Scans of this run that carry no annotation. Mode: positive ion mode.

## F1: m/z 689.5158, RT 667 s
184.072 4
313.287 1
329.238 1
451.095 2
547.488 2
551.510 2
552.490 3
553.449 1
686.440 5
687.461 2
689.517 100

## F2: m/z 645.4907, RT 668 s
172.120 3
255.238 4
308.910 4
392.860 3
441.206 4
576.427 3
595.747 3
642.438 2
642.917 2
643.298 2
645.492 100

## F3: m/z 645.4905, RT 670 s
172.114 1
208.101 2
216.929 1
222.913 2
240.918 2
286.926 1
312.884 2
330.895 3
534.844 2
621.420 3
642.427 2
642.914 3
643.504 2
645.493 100

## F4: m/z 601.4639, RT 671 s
129.987 3
226.952 2
422.816 2
536.768 3
598.513 4
599.369 4
599.413 2
601.466 100

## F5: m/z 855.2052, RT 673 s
381.297 5
441.239 8
466.529 11
631.347 8
659.362 6
738.799 5
796.703 5
810.721 8
853.167 5
853.281 6
853.537 8
855.206 100

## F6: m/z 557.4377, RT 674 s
222.917 5
226.960 4
240.922 7
244.899 4
376.893 4
444.878 6
445.878 5
514.984 5
554.375 8
554.537 3
554.866 5
557.437 100

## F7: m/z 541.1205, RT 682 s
129.991 8
158.966 6
168.014 7
188.100 7
239.067 7
302.301 7
538.537 8
538.618 5
539.175 6
539.378 6
539.538 12
539.609 5
541.122 100

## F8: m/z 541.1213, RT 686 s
142.940 1
237.219 1
281.046 1
282.065 1
283.028 1
283.059 1
298.307 1
301.068 1
322.864 1
453.555 1
530.681 1
538.529 1
539.169 1
541.122 100

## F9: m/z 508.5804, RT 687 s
142.939 30
155.071 8
256.311 6
506.566 11
508.582 100

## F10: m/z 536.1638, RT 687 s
147.067 83
167.058 42
281.047 74
282.070 34
283.057 62
299.062 100
299.115 40
344.979 62
415.044 64
503.099 57
504.119 46
505.111 72
521.138 52
536.165 47

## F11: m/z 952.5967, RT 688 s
495.564 7
670.209 5
726.543 6
884.609 100
885.607 52
886.601 9
887.618 8
906.578 11
906.633 4
907.600 6
952.604 26

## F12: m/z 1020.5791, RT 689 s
450.852 6
494.572 8
495.558 4
720.670 6
884.602 100
884.757 6
885.603 48
886.610 16
887.611 7
942.660 4
954.604 6
974.559 12
1020.578 5

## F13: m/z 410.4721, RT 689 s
221.175 7
371.166 5
410.471 100

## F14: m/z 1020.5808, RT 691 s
494.562 5
495.573 10
801.295 7
884.603 100
884.748 7
885.609 80
885.796 5
886.620 15
887.613 11
939.612 5
944.578 6
952.577 5
974.583 15
975.533 6

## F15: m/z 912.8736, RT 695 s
158.964 4
226.952 12
259.172 11
494.564 100
495.572 18
496.566 7
523.328 8
524.320 7
749.405 5
779.571 28
780.557 18
850.887 7
909.639 7
910.679 7

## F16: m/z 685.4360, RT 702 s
164.009 8
184.070 4
226.951 7
483.781 8
520.451 7
615.483 7
626.439 4
628.444 4
641.876 4
683.439 20
683.530 6
685.435 100

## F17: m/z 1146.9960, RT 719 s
226.953 5
494.570 100
495.574 35
496.577 5
749.193 4
793.237 4

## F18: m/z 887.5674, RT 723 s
226.956 16
227.957 7
239.957 9
494.564 24
495.570 14
591.479 8
631.332 13
632.324 11
659.357 14
660.376 9
725.550 8
883.586 7
884.611 21
887.573 100

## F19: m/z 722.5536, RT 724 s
158.973 7
176.990 4
184.073 9
319.211 4
662.094 5
664.472 3
685.443 17
685.529 5
686.439 5
719.464 7
719.526 5
719.607 5
720.563 4
722.553 100

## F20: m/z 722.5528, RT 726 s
158.975 14
184.075 12
213.110 9
226.953 8
353.225 12
445.287 7
494.559 13
515.900 9
591.494 12
633.741 9
685.439 26
686.433 10
719.520 8
722.548 100

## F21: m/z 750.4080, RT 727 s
158.964 5
606.839 4
615.481 5
709.377 100
710.377 36
711.381 34
711.467 6
712.380 17
713.377 6

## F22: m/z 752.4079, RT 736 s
184.069 9
226.952 11
393.319 7
553.381 8
617.511 8
653.325 10
673.754 7
694.345 7
709.375 100
709.625 7
710.381 46
711.376 58
712.379 24
750.562 8

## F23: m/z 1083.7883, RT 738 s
263.200 4
313.181 30
314.187 8
315.187 6
553.390 100
554.392 36
555.388 9
556.391 4

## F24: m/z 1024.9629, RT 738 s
226.952 11
430.912 5
444.168 4
492.558 4
494.565 100
495.572 41
496.570 10
498.893 5
522.596 12

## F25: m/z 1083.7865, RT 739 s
226.949 4
313.180 38
314.189 6
315.170 6
553.389 100
554.394 31
555.397 6
556.385 6
1019.674 4
1079.277 5
1080.270 5
1080.765 5
1082.235 6
1083.786 4

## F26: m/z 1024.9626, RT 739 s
158.965 4
226.952 12
430.920 5
494.565 100
495.573 44
496.574 7
498.902 10
522.592 13
553.381 6
554.385 7
776.952 5
793.463 5
1024.966 8

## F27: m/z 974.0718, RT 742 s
226.946 9
264.269 6
377.275 7
430.915 5
477.877 7
494.566 100
494.673 9
495.565 52
496.575 10
497.576 5
619.524 6
630.618 6
634.875 6
908.702 8

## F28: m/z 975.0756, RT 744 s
226.959 9
252.255 5
264.267 9
284.284 6
379.913 5
466.534 9
494.567 100
495.570 79
496.571 12
497.579 8
502.495 6
522.574 5
523.604 8
630.616 5

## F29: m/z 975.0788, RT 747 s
159.138 8
226.954 11
264.266 10
430.917 8
494.562 100
495.565 35
496.567 11
523.930 7
630.612 9
702.862 7
864.741 7
912.646 9
914.652 8
972.685 10

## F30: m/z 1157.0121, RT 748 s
226.949 5
480.548 6
494.567 100
495.569 31
496.576 9
1157.012 17

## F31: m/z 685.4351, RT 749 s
181.049 4
352.374 4
505.889 3
548.816 6
617.519 4
618.501 5
619.532 34
620.533 3
683.518 4
685.435 100

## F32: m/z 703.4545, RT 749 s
158.963 3
226.952 21
227.959 4
298.315 4
339.294 5
362.925 12
430.919 15
431.927 7
434.805 5
498.907 9
699.981 5
701.395 6
701.552 3
703.453 100

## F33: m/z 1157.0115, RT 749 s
494.567 100
495.570 34
496.575 10
1157.015 14

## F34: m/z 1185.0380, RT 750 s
186.041 4
522.597 100
523.601 40
524.604 14
525.612 4
678.482 5
836.748 4
1185.036 15
1185.056 13

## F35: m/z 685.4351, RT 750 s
158.957 2
226.950 4
230.932 1
327.068 2
615.480 3
617.502 2
618.516 1
618.747 2
619.526 8
620.413 2
620.519 4
683.344 1
683.515 2
685.434 100

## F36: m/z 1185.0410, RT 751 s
226.953 5
522.596 100
523.598 40
524.604 10
1185.032 13

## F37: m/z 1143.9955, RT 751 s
187.794 7
195.008 6
354.815 7
362.926 7
479.493 5
480.551 100
481.550 24
482.567 9
498.876 6
619.530 4
647.555 8
903.520 7
1143.983 11

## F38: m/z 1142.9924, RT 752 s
158.973 6
480.549 100
481.555 59
482.566 10
483.558 4
782.916 6
1048.674 4
1074.628 6
1094.726 5
1143.008 19

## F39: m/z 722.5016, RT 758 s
184.072 8
226.950 8
242.915 6
362.928 4
390.861 5
618.744 5
685.429 100
686.326 5
686.432 28
720.569 4
722.496 9

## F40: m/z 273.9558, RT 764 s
140.917 28
158.929 80
170.930 19
176.940 29
186.923 19
204.933 15
214.918 100
216.924 20
232.930 100
235.946 12
244.941 14
250.939 62
254.914 14
267.909 13

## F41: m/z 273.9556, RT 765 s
134.941 13
140.918 44
158.929 100
176.939 17
186.925 18
198.931 11
204.935 9
214.918 36
215.922 9
217.930 9
232.930 52
234.950 17
249.904 9
250.941 40

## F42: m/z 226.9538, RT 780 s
120.954 10
138.964 13
141.979 8
156.973 21
163.941 15
166.960 54
167.924 10
174.986 23
184.971 100
185.969 15
191.918 12
191.942 12
200.948 14
203.933 11

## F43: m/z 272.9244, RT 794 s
180.919 6
198.932 35
203.993 7
214.924 7
216.942 31
225.905 8
230.923 9
231.935 6
234.954 100
244.090 6
244.936 11
252.963 28
257.971 14
269.916 12

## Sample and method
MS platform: maXis
Method: C18 reversed-phase UPLC, maXis Q-TOF, positive ESI
Clinical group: chronic periodontitis
Time: month 3 (visit 3)
Data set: Periodontitis
MassIVE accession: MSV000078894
